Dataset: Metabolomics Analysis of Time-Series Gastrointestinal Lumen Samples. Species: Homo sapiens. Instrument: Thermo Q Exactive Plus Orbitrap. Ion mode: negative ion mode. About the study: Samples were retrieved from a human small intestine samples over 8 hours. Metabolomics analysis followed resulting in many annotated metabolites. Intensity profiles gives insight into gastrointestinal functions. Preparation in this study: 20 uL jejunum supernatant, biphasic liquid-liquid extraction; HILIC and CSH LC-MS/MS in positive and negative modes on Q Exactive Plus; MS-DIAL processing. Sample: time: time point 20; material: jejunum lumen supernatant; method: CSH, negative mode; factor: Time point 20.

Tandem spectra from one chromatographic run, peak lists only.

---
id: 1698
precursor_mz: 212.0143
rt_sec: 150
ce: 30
mz: [92.049,136.042,141.000,146.096,148.111,156.011]
intensity: [31,23,30,46,100,20]

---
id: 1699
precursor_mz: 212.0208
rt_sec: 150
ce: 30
mz: [92.049,134.026,136.042,141.000,146.096,148.111,156.011]
intensity: [32,6,22,32,44,100,24]

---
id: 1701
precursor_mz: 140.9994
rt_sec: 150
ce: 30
mz: [73.870,82.795,95.513,96.538,101.408]
intensity: [86,97,96,94,100]

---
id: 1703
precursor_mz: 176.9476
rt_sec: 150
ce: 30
mz: [76.968,94.979,156.941,158.937,174.953,176.947]
intensity: [1,11,100,8,1,17]

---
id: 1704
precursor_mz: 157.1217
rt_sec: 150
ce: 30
mz: [93.053,96.975,98.938,113.096,113.925,157.122]
intensity: [6,7,14,3,42,100]

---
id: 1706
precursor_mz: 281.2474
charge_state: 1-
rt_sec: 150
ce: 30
mz: [70.310,281.247]
intensity: [1,100]

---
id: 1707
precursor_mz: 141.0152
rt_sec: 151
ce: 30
mz: [70.942,74.038,78.875,84.865,98.102,106.144,107.035,107.881,111.114,112.141,121.086,121.095,127.828,141.019]
intensity: [85,60,83,70,62,64,60,73,71,78,71,68,76,100]

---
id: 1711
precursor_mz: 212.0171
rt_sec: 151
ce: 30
mz: [92.049,134.026,136.042,141.000,146.096,148.111,156.011,197.986]
intensity: [30,5,22,33,45,100,23,6]

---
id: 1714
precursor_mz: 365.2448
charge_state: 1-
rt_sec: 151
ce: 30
mz: [71.057,93.989,130.830,307.015]
intensity: [86,94,97,100]

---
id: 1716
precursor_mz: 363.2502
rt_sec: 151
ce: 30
mz: [197.964,281.247,363.250]
intensity: [1,100,17]

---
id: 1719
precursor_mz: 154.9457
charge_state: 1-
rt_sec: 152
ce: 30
mz: [136.106,154.946]
intensity: [1,100]

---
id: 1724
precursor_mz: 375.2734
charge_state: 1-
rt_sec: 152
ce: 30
mz: [99.863,117.035,198.090,255.232,274.880,304.205,314.874,366.119]
intensity: [6,44,27,100,13,9,12,7]

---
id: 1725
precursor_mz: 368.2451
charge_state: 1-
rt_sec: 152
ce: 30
mz: [73.926,118.246,199.398,199.416,223.727,281.249,318.608]
intensity: [40,48,65,89,46,100,52]

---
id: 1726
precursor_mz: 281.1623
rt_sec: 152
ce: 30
mz: [197.247]
intensity: [100]

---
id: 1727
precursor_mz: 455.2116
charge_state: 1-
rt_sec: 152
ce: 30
mz: [154.946,172.956,199.877,203.033,222.084,281.246]
intensity: [79,100,2,2,2,20]

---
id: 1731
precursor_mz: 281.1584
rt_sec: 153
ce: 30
mz: [281.172,281.247,281.304,281.345]
intensity: [1,100,1,1]

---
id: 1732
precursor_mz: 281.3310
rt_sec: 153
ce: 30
mz: [70.310]
intensity: [100]

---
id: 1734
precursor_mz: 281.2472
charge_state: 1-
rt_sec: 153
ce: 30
mz: [281.171,281.247,281.304]
intensity: [1,100,1]

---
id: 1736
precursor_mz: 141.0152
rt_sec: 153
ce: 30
mz: [75.094,83.059,83.970,96.897,105.996,118.919,138.989,141.019]
intensity: [83,100,84,83,80,85,86,93]

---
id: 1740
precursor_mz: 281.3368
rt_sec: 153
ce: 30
mz: [198.135]
intensity: [100]

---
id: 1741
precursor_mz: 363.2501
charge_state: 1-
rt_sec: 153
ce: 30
mz: [70.561,281.247,282.251]
intensity: [1,11,100]

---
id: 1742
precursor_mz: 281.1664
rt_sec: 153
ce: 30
mz: [70.310]
intensity: [100]

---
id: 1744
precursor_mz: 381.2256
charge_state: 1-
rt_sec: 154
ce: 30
mz: [78.964,96.975,98.970,116.927,281.247,282.251,283.254]
intensity: [3,2,68,1,100,9,13]

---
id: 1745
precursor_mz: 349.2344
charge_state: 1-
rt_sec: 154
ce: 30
mz: [199.348,281.247,281.276,349.234]
intensity: [1,100,1,22]

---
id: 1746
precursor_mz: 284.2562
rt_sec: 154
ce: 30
mz: [71.062,284.257]
intensity: [1,100]

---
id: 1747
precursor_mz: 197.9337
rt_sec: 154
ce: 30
mz: [105.717,134.096]
intensity: [90,100]

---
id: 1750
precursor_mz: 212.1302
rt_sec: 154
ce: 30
mz: [92.049,134.027,136.042,141.000,146.096,148.111,156.011]
intensity: [33,6,25,39,53,100,23]

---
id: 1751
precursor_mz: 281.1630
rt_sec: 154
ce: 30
mz: [197.955]
intensity: [100]

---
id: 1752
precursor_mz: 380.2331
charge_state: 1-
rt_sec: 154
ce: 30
mz: [96.974,281.247,282.251]
intensity: [1,36,100]

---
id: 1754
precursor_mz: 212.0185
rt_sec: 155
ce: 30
mz: [92.049,134.026,136.042,141.000,146.096,148.111,156.011]
intensity: [32,7,25,34,54,100,26]
